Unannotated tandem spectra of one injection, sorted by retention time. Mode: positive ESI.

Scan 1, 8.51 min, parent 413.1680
mz,intensity
112.1172,210
142.0891,135
149.0296,277
161.0952,142
161.9729,561
163.9662,393
210.1747,165
284.8110,183
289.1255,292
289.1442,531
290.1368,999
291.1203,452
291.1384,476
369.2025,245

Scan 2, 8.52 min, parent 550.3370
mz,intensity
89.0605,39
133.0873,152
133.0941,35
177.1124,37
223.1750,126
225.1133,999
295.1902,275
314.0069,34
339.2314,50
357.2248,38
383.2429,105
427.2650,85
533.3410,63
534.3449,32

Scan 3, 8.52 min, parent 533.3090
mz,intensity
89.0553,33
133.0844,33
181.0877,50
225.1142,999
226.1102,40
226.1214,40
279.1936,49
295.1885,62
384.1611,38
418.3677,35
452.1202,38
492.3243,46
515.2993,52
533.3159,214

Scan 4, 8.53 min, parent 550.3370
mz,intensity
89.0592,60
89.0636,72
133.0836,68
133.0928,66
223.1701,118
225.1133,999
226.1237,70
295.1927,158
295.2089,98
339.2256,78
383.2342,117
383.2599,59
533.3552,66
534.3445,82

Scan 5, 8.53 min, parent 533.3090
mz,intensity
112.1203,57
123.1184,71
133.0867,192
223.1744,125
225.1117,999
226.1113,91
226.1261,100
232.1751,73
262.1937,190
267.1487,66
295.1915,50
307.0941,56
376.7910,106
533.3125,289

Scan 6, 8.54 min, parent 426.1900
mz,intensity
91.0610,234
110.0398,278
136.9224,999
138.0644,468
139.0764,784
210.0869,476
223.1309,259
223.1442,651
230.1497,354
253.1987,424
305.1158,466
307.1782,379
386.2181,329
413.0907,284

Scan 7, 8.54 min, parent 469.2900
mz,intensity
135.0888,49
136.9216,166
137.1000,94
184.1441,50
236.1735,41
259.1172,387
305.1082,999
305.1187,447
306.1085,202
323.1389,40
378.1709,47
388.1949,101
425.2836,44
429.1880,76

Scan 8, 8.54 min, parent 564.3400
mz,intensity
133.0923,112
199.1111,262
207.1011,147
265.1809,131
311.1310,179
354.2424,262
405.3023,144
462.7572,115
525.1661,346
547.2300,122
547.2967,122
547.3463,320
556.2905,179
564.3347,999

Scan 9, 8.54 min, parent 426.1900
mz,intensity
110.0435,225
123.0450,306
134.1028,204
138.0678,999
209.0810,213
211.0964,344
245.1140,179
247.1088,217
305.1175,896
342.2099,238
344.1928,208
357.1658,336
385.1991,319
386.2183,187

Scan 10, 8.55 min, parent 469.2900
mz,intensity
136.9193,119
215.0869,103
253.0980,225
257.0895,69
259.1135,803
289.1231,76
305.1070,999
305.1206,464
306.1137,153
349.2313,100
370.2270,90
409.2425,72
429.1714,110
434.3178,247

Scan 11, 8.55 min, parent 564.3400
mz,intensity
114.1082,53
133.0866,73
133.0928,123
216.1430,68
270.2539,116
334.2536,124
345.2507,56
427.1648,70
437.2073,63
479.0622,61
497.7882,56
529.3315,56
547.2698,95
564.3467,999

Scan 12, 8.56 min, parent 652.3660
mz,intensity
147.0701,589
147.0820,609
225.1046,449
339.2240,812
341.2136,487
383.2455,721
427.2735,999
445.1352,416
447.1997,944
497.6768,416
548.3920,497
607.0977,842
611.8237,721
616.3635,447

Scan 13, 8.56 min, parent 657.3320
mz,intensity
311.1325,999
312.1292,537
402.8641,516
458.3396,408
475.2941,451
522.7778,430
557.2200,945
557.6761,387
575.2800,677
576.3484,451
579.2213,666
611.3750,462
617.3518,462
621.2919,526

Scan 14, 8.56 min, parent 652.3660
mz,intensity
103.0471,332
112.1106,197
177.1156,233
225.1130,999
296.1993,265
367.1075,287
383.2318,175
427.2674,212
427.2878,362
437.2091,184
447.2654,525
465.2415,265
520.6328,471
608.2699,215

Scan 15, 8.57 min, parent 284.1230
mz,intensity
141.0154,564
143.0866,532
182.0998,999
183.1282,661
187.1008,725
221.0822,661
227.1393,580
239.1583,693
251.1676,677
255.0677,483
256.2128,722
266.1524,467
266.1728,789
280.7925,822

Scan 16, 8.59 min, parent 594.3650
mz,intensity
104.1156,571
133.0892,585
177.1164,486
225.1150,999
226.1115,282
283.1704,254
285.2340,268
362.2053,275
383.2425,276
390.2709,493
425.2083,296
485.3409,317
491.2536,331
518.1308,430

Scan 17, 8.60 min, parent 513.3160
mz,intensity
205.0939,195
215.0904,295
217.1144,204
259.1104,376
259.1295,242
303.1428,999
337.1907,157
390.1276,228
393.2065,143
397.9461,200
404.1885,247
411.2586,157
469.2725,147
495.2694,223

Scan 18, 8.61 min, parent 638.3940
mz,intensity
89.0595,102
133.0859,515
177.1170,82
225.1136,999
295.1873,130
295.1954,337
339.2137,96
383.2367,249
383.2541,175
384.2455,89
427.2757,186
445.2916,106
621.3819,491
638.3942,116

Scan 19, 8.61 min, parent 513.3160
mz,intensity
124.0907,396
149.0282,334
173.0798,326
215.0875,519
303.1571,999
304.2047,343
338.1836,334
396.2477,326
413.2333,378
419.1573,431
425.3579,326
473.2003,396
473.3511,334
496.2409,326

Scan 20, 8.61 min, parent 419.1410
mz,intensity
107.0851,281
189.1366,315
203.1085,710
219.1437,402
237.1516,677
251.1690,999
265.1365,288
265.1449,327
279.1611,511
279.1715,802
283.1916,382
286.1581,389
332.2376,623
379.2473,308

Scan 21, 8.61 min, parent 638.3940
mz,intensity
89.0614,130
133.0846,226
133.0941,276
225.1126,999
295.1921,302
339.2210,200
351.1795,106
360.2482,106
383.2320,126
383.2476,465
427.2743,287
621.3920,395
622.3910,114
638.3912,151

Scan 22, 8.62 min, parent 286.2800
mz,intensity
63.0632,113
114.0626,98
133.0673,260
137.1336,162
143.0863,106
147.0832,98
191.0783,106
195.1250,113
228.1798,158
245.1881,109
246.1521,136
246.1749,170
259.2427,158
268.3041,999

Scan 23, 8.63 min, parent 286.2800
mz,intensity
82.0747,405
105.0381,245
166.0955,330
188.1395,321
214.0750,490
215.1770,377
221.1303,660
246.1249,255
256.1299,443
256.2030,330
268.2881,379
268.3036,999
269.3070,537
275.1375,311

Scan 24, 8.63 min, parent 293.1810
mz,intensity
71.0498,612
93.0636,291
95.0473,999
98.1096,517
117.0735,546
131.0853,355
151.1168,765
194.1222,393
205.1076,284
236.1503,349
264.1816,306
276.0872,590
276.1034,790
277.1093,371

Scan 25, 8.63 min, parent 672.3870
mz,intensity
245.0264,733
392.1836,999
408.1940,933
509.3235,849
543.1409,633
550.0040,762
579.4796,832
585.3333,832
592.3566,666
615.9134,749
627.1764,649
629.3691,882
629.4096,882
631.2653,666

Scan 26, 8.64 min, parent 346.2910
mz,intensity
88.0764,224
122.0824,226
123.1151,90
135.0783,132
160.1200,170
222.9716,172
222.9835,145
233.2128,85
289.1503,72
298.3039,447
298.3203,999
299.3154,324
305.2492,74
305.3044,76

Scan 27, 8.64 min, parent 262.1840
mz,intensity
67.0549,460
99.0467,578
105.0688,529
107.0865,627
123.1166,460
128.0626,372
133.0623,333
133.1060,362
136.0771,608
156.0847,685
161.1007,500
161.1416,353
246.1249,999
247.1311,431

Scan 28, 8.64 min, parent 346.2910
mz,intensity
88.0734,139
122.1001,81
137.0376,101
171.1159,113
190.0719,103
222.9793,117
249.1260,101
263.1352,147
277.0850,73
298.3099,999
298.3210,670
299.3124,164
305.1649,95
329.2248,145

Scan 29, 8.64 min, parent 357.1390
mz,intensity
109.0706,142
159.0544,160
166.8912,180
176.0739,176
176.1195,251
187.0722,999
187.0844,483
187.1492,124
205.1219,139
220.1406,236
255.1455,146
296.2902,675
296.3034,329
339.2022,238

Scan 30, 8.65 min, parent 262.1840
mz,intensity
79.0535,439
105.0725,926
121.0439,439
133.0653,743
133.1045,999
135.1242,463
143.0968,536
155.0837,621
161.1025,597
178.1195,573
195.0374,426
234.1344,597
245.1037,626
246.1272,536

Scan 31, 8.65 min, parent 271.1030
mz,intensity
105.0352,644
105.0711,28
106.0444,27
117.0735,131
123.0777,30
123.0824,86
123.0897,39
141.0741,43
145.0633,95
145.0716,44
173.0603,999
174.0606,105
239.0898,41
254.1139,28

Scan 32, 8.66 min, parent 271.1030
mz,intensity
95.0929,60
105.0331,719
105.0414,116
106.0367,141
117.0703,243
123.0807,100
145.0647,247
156.0538,64
173.0588,999
174.0633,94
174.0732,108
229.1651,67
239.0860,72
254.1164,87

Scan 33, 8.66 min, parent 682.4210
mz,intensity
133.0830,290
177.1088,164
223.1731,205
225.1120,999
295.1874,360
295.2032,466
339.2136,231
383.2423,331
427.2709,249
621.4802,199
623.8403,205
664.4028,425
665.4124,462
665.4279,294

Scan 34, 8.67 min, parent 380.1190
mz,intensity
100.1108,198
111.0462,254
136.9389,233
152.1077,311
176.0650,268
185.1025,311
197.0847,261
237.0944,198
253.1581,198
293.1447,438
321.1786,999
323.1289,198
340.1935,579
345.1989,240

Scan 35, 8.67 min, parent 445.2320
mz,intensity
131.0865,411
147.0825,354
192.0768,360
219.1397,297
314.2218,291
322.1360,629
322.1519,450
323.1401,999
348.2929,462
363.1547,890
363.1785,603
364.1606,437
381.2833,329
428.2824,329

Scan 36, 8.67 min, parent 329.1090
mz,intensity
76.0386,281
105.0327,600
121.0655,394
132.0505,225
135.0467,174
135.0813,999
159.0439,986
160.0477,338
177.1013,174
211.0994,220
241.1302,198
268.3040,408
284.2028,192
287.1220,169

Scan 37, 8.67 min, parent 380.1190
mz,intensity
105.0753,463
109.1060,305
198.9725,270
218.1406,188
263.1746,164
267.1084,299
293.1607,223
319.2729,176
321.1911,999
322.1851,240
339.1703,259
339.1898,422
362.1233,176
362.2343,170

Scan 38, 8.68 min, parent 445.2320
mz,intensity
174.1402,291
319.1341,253
322.1453,455
323.1303,569
340.7235,285
347.2153,253
363.1493,266
363.1662,858
363.1801,281
364.1583,999
364.1848,412
384.2972,322
400.1453,259
427.2451,419

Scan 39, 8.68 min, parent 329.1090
mz,intensity
71.0858,124
105.0338,999
131.0870,174
135.0800,460
147.0475,153
159.0439,325
172.0902,149
201.8914,137
223.0925,137
228.1232,215
230.1269,195
256.0896,274
266.1933,182
289.1756,153

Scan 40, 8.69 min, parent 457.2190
mz,intensity
245.1555,557
259.0576,228
273.1480,999
277.1732,250
287.1688,242
301.1383,190
305.1700,595
306.1921,226
331.1206,196
333.1807,235
337.2054,332
347.2029,189
376.1899,184
417.2328,306

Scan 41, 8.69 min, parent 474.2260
mz,intensity
88.0445,376
216.1108,623
246.1906,423
277.1793,376
287.1548,388
355.7916,482
376.1778,741
376.2593,611
393.1245,776
394.1212,858
415.2390,423
418.1639,999
425.2119,494
456.2654,529

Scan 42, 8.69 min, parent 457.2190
mz,intensity
189.0144,182
189.0273,156
245.1470,340
245.1624,298
273.1479,768
277.1797,665
286.1810,197
300.2205,176
305.1736,999
333.1710,374
341.1899,199
405.2347,215
421.2332,230
457.2220,348

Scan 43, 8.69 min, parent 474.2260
mz,intensity
72.0490,867
99.0845,690
107.0854,632
112.1192,867
159.1057,749
176.1187,896
302.2494,823
304.1973,690
306.1665,999
324.7854,690
351.1189,661
391.2420,881
393.1238,932
457.2637,735

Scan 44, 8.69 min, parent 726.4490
mz,intensity
89.0676,291
133.0894,239
173.0848,229
221.1498,218
225.1153,999
225.1301,342
295.1937,522
383.2423,427
578.3837,265
638.2817,265
688.7949,587
709.4301,889
710.4420,634
726.4448,599

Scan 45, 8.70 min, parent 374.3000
mz,intensity
58.0609,97
98.0614,100
105.0707,132
105.0757,115
133.0663,999
158.0947,114
189.0921,109
193.9920,109
218.0984,167
240.2728,663
245.2003,129
275.1840,123
287.2213,123
357.2040,293

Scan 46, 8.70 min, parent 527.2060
mz,intensity
121.0962,469
123.0884,629
162.1322,592
246.0461,531
337.1798,481
393.2409,567
400.7070,481
405.9139,827
429.3939,864
466.2589,666
486.2415,592
486.2955,789
487.2065,481
514.3090,999

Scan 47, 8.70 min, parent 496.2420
mz,intensity
93.0695,622
95.0968,584
180.0791,565
291.1582,565
303.2049,603
328.1128,641
397.2209,772
419.2341,964
456.1937,622
468.2363,999
471.5385,792
479.1851,958
485.2372,735
489.2437,565

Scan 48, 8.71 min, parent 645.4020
mz,intensity
89.0537,723
114.0965,595
258.2418,680
288.1394,617
293.1553,638
382.2332,680
394.4588,957
460.0561,638
476.2735,638
497.3560,786
543.2662,999
579.7516,914
594.2772,914
610.2983,574

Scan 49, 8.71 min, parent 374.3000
mz,intensity
58.0636,177
105.0740,281
133.0665,695
133.0718,264
187.0754,195
240.1426,186
240.2694,999
241.1268,200
241.2818,531
249.1456,218
286.1405,204
292.2366,177
356.3376,204
357.2151,231

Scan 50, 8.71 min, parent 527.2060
mz,intensity
57.0869,435
149.1080,999
248.1046,435
288.1953,474
291.0676,589
293.1742,435
321.2329,500
329.2069,423
407.2487,628
412.2706,589
459.3580,500
467.2483,423
509.2499,589
520.2549,756

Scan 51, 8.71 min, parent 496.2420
mz,intensity
138.1328,568
144.1190,984
199.1652,861
274.1066,553
288.2042,584
331.1852,922
353.1689,999
371.2143,584
414.8097,553
415.0493,522
455.2304,553
478.3754,553
479.3073,660
488.0486,538

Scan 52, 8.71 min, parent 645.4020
mz,intensity
130.0527,358
141.0925,379
257.1093,484
296.0887,494
343.1277,537
347.1759,936
402.1146,379
407.1730,410
446.6965,999
509.2316,957
585.3271,379
604.1841,579
605.3352,705
629.1625,400

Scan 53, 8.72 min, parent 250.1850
mz,intensity
136.1189,151
152.1217,182
194.1572,147
207.1095,215
220.1127,149
221.1215,717
221.1388,263
222.1175,212
222.1362,183
223.1331,194
234.1283,165
234.1437,244
235.1378,999
236.1419,145

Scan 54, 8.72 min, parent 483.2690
mz,intensity
121.0596,94
161.0979,94
209.1333,81
293.1768,99
345.1852,84
373.2760,179
383.2511,123
401.1774,117
401.2582,362
401.2742,999
401.3224,94
402.2665,277
437.2457,96
442.2487,112

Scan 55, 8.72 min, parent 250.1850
mz,intensity
93.0726,91
95.0856,95
109.1031,163
119.0989,89
121.0994,156
121.1074,117
123.1162,128
135.1166,124
206.0985,108
207.1039,201
220.1151,227
221.1190,999
235.1375,713
236.1416,100

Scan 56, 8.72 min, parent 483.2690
mz,intensity
95.0894,85
109.1080,67
119.0879,115
177.1274,76
342.1548,67
355.2651,100
373.2697,97
373.2810,148
383.2532,89
384.2613,68
401.1708,95
401.2695,999
402.2861,86
447.2795,106

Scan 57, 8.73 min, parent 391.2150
mz,intensity
107.0848,536
160.1149,536
164.1158,551
229.1327,635
251.1150,691
253.1479,649
274.1615,999
291.1458,833
303.2272,720
303.2376,917
310.8713,607
311.1422,579
347.2303,494
391.2179,991

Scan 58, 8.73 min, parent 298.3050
mz,intensity
79.0566,199
96.0601,114
123.1064,144
143.0881,122
155.0899,177
158.1908,597
161.1313,122
186.2213,999
186.2301,556
193.0997,122
207.2124,114
229.1833,155
240.1209,144
282.0648,376

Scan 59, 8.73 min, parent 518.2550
mz,intensity
135.0841,305
141.0789,141
218.0920,134
222.9874,308
223.0216,131
240.9832,161
255.1118,295
304.1496,127
327.2396,211
346.1927,131
377.1491,999
395.1577,170
459.3264,147
496.5334,158

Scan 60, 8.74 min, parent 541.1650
mz,intensity
89.0671,56
110.0710,76
219.2270,43
261.0930,38
378.1503,38
407.2002,38
441.1996,38
441.7966,38
449.7754,38
479.3550,43
505.3242,70
509.1589,999
510.1563,279
510.1757,132

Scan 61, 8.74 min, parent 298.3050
mz,intensity
123.0882,815
131.0867,489
158.1870,434
159.1210,587
161.0622,630
169.1040,576
181.0986,999
221.1381,597
227.1135,576
253.1962,880
280.2012,467
282.1369,423
282.1860,532
283.2232,565

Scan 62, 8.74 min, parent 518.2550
mz,intensity
135.0799,316
135.0880,154
287.1269,211
306.0852,148
377.1497,999
395.1558,507
438.1381,222
441.2755,174
459.2634,148
477.2556,144
482.3393,155
486.1856,193
501.2848,141
508.6527,130

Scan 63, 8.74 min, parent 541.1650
mz,intensity
100.1172,28
156.0732,36
192.1034,21
375.6722,29
377.1552,31
400.1190,22
403.2393,24
415.7168,22
435.3011,24
441.8132,26
503.2935,24
509.1589,999
510.1708,249
536.6646,29

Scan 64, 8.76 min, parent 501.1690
mz,intensity
107.0478,144
107.0572,149
135.0801,999
319.2325,154
333.1924,82
337.1128,275
337.1237,97
361.1716,196
375.1329,113
397.1774,102
398.1907,103
408.1450,83
428.1628,113
473.2006,95

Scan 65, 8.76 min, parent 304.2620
mz,intensity
78.0254,859
96.0965,631
106.0446,999
107.0827,780
127.0428,631
157.1022,596
168.0799,579
171.1180,789
174.0692,754
176.1382,543
193.0615,543
212.2359,526
223.8588,579
263.2222,596

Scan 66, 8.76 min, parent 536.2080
mz,intensity
107.0501,119
135.0818,999
180.1493,113
215.0821,113
347.1315,106
355.7786,137
393.1289,298
469.1605,297
473.1913,300
474.2019,117
479.3115,132
495.3026,106
501.1998,553
502.1913,203

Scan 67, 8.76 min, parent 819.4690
mz,intensity
84.0487,30
109.0679,29
197.0527,28
300.1850,28
488.2498,48
509.8546,31
523.2632,35
647.8238,70
729.3836,54
751.4069,47
757.1937,59
779.3145,42
801.5792,28
819.4797,999

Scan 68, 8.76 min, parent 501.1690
mz,intensity
135.0798,730
135.0904,214
151.0489,151
247.0976,163
337.1173,999
338.1179,242
361.1726,205
373.2166,169
377.1591,114
379.1500,186
381.1797,107
404.3335,109
406.3145,118
483.2403,176

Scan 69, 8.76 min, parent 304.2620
mz,intensity
107.0827,485
121.1021,599
122.0244,749
124.9908,500
157.1091,999
165.0901,566
168.0607,549
199.1092,566
220.9871,699
231.2212,483
245.1582,899
246.1425,483
287.2545,916
302.2738,500

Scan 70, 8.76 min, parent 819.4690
mz,intensity
101.0630,132
123.0908,116
130.0508,110
175.1346,81
259.1942,81
343.2451,97
431.5103,75
482.0635,81
508.2438,108
683.1832,153
695.8668,75
756.3287,73
785.5021,118
819.4772,999

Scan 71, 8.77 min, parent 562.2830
mz,intensity
160.9597,418
166.1253,488
200.1459,476
224.2151,383
268.0689,999
369.2458,778
439.8087,453
440.1445,407
447.2569,744
503.2946,488
521.3000,453
522.2859,500
524.3123,604
546.2753,488

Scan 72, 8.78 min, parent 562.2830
mz,intensity
151.1113,344
219.1505,301
275.2101,250
325.1818,319
337.2553,344
344.1779,327
398.2003,250
444.2932,267
444.8395,999
503.2690,284
513.7725,310
522.2927,293
545.3487,336
553.8020,310

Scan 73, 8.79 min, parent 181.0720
mz,intensity
98.9572,61
98.9645,110
115.0567,68
141.0729,102
152.0611,54
153.0643,28
153.0784,39
165.0708,999
166.0782,570
167.0824,131
178.0842,38

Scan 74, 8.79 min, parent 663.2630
mz,intensity
289.2016,120
343.1273,999
343.1404,725
344.1458,133
346.1790,122
380.1448,111
407.1936,114
521.1232,136
556.9191,195
582.8838,236
595.2712,111
622.3320,111
623.2881,140
645.3958,153

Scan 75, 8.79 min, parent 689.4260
mz,intensity
248.1576,278
303.1516,295
310.1528,311
343.1243,458
370.1203,237
385.3207,246
436.2311,557
443.9243,246
476.2909,352
529.2324,753
601.3550,720
615.3561,999
644.8611,557
649.3396,360

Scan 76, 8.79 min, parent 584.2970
mz,intensity
245.1602,877
278.1555,512
301.0863,658
306.2768,792
324.1229,426
352.2870,694
409.2567,439
415.7279,670
422.3349,573
442.3478,999
457.2992,963
498.0258,536
544.1959,426
568.3546,426

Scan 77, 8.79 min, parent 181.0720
mz,intensity
98.9622,104
98.9718,40
99.9637,24
99.9731,65
105.0764,31
115.0550,50
141.0707,239
142.0738,44
152.0594,31
153.0715,55
165.0708,999
166.0775,444
167.0832,60
179.0841,30

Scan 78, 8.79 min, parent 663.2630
mz,intensity
193.0810,77
253.2173,119
309.2519,79
327.1434,79
343.1359,999
344.1369,240
435.1132,82
530.3214,121
548.3016,82
579.9494,101
581.2823,111
582.3374,79
584.3145,200
591.2985,87

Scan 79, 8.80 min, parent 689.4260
mz,intensity
130.0410,647
131.0750,999
149.0242,455
208.0331,468
228.1101,496
261.1369,496
343.1358,455
403.0528,510
477.3307,798
627.4470,482
644.3704,482
649.2925,839
654.3801,510
671.3174,634

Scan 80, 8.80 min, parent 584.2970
mz,intensity
110.0946,562
112.1181,512
118.0947,774
197.1900,537
212.1851,949
275.1162,699
277.2097,412
281.0575,437
447.2722,424
452.2276,412
485.3936,512
543.2443,749
563.2558,424
567.2681,999

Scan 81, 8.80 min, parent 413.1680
mz,intensity
69.0698,981
111.0484,599
160.0701,545
165.0896,999
237.1066,617
261.1457,545
265.1368,527
269.1947,563
271.1113,527
324.1957,978
328.2224,654
342.2175,799
371.1935,654
385.2978,527

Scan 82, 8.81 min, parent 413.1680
mz,intensity
91.0645,822
189.0610,229
202.0911,146
202.8776,156
212.0546,218
290.1434,213
337.2138,187
342.2026,999
355.0796,208
368.2514,219
372.2297,217
372.2457,157
376.2462,177
377.3007,281

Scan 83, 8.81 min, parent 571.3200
mz,intensity
99.0833,341
129.0731,582
162.0403,493
220.0959,670
285.1447,493
317.1232,999
325.2152,898
427.1869,519
442.6790,834
454.1774,354
489.2508,392
512.3142,455
526.2910,443
528.7800,632

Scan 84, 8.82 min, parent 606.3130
mz,intensity
191.1088,597
268.1905,527
319.6655,472
357.2175,610
380.2224,500
414.1757,722
418.6836,486
419.1633,708
474.3811,500
481.3820,583
497.2934,791
523.2813,999
565.3821,500
569.2603,777

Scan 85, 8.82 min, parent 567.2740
mz,intensity
119.0893,168
180.0640,204
241.1703,234
268.1967,336
290.1536,249
354.2462,173
393.2143,184
394.2164,346
411.2828,188
507.2693,999
507.2930,954
507.3138,204
508.2681,229
539.3314,290

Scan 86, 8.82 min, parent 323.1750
mz,intensity
143.0852,918
143.0933,365
144.0884,999
155.0876,176
158.1089,103
185.1389,99
186.1356,183
189.1087,132
195.1266,131
204.1099,108
213.1308,97
214.1241,300
214.1417,458
281.1387,126

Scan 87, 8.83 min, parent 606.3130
mz,intensity
116.0720,185
131.0777,176
225.8578,158
243.1270,185
259.1066,185
320.1916,189
329.1696,172
425.2522,203
435.1024,255
448.4221,163
478.4030,150
480.3802,185
489.3860,198
606.3138,999

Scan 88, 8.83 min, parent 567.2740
mz,intensity
180.0692,189
193.1689,308
268.2048,227
353.1837,779
371.1598,195
437.0534,206
439.2506,211
453.7436,406
476.2357,195
488.2690,184
507.2728,999
511.2469,195
523.3453,341
550.3206,206

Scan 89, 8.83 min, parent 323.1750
mz,intensity
143.0856,719
143.0940,141
144.0897,999
185.1336,118
186.1395,227
187.1394,52
195.1110,41
213.1274,148
214.1311,483
231.1356,46
232.1607,53
274.1617,69
282.2280,64
283.1884,49

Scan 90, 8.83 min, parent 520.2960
mz,intensity
135.0781,295
207.1070,442
223.0683,452
306.1590,379
335.1455,284
370.1815,999
426.6727,284
461.3246,358
463.2640,410
463.3600,316
476.3165,736
477.3373,295
480.3508,705
502.3237,505

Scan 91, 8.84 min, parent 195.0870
mz,intensity
72.9377,26
148.0881,26
152.0694,67
152.0786,27
153.0674,79
155.0870,84
165.0702,999
166.0797,216
167.0796,45
167.0887,25
179.0830,122
179.0916,94
180.0943,345
181.0999,47

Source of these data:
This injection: run type: blank
Data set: CoverCrop RootExudates LCMS/MS DDA
Tags: cover crops
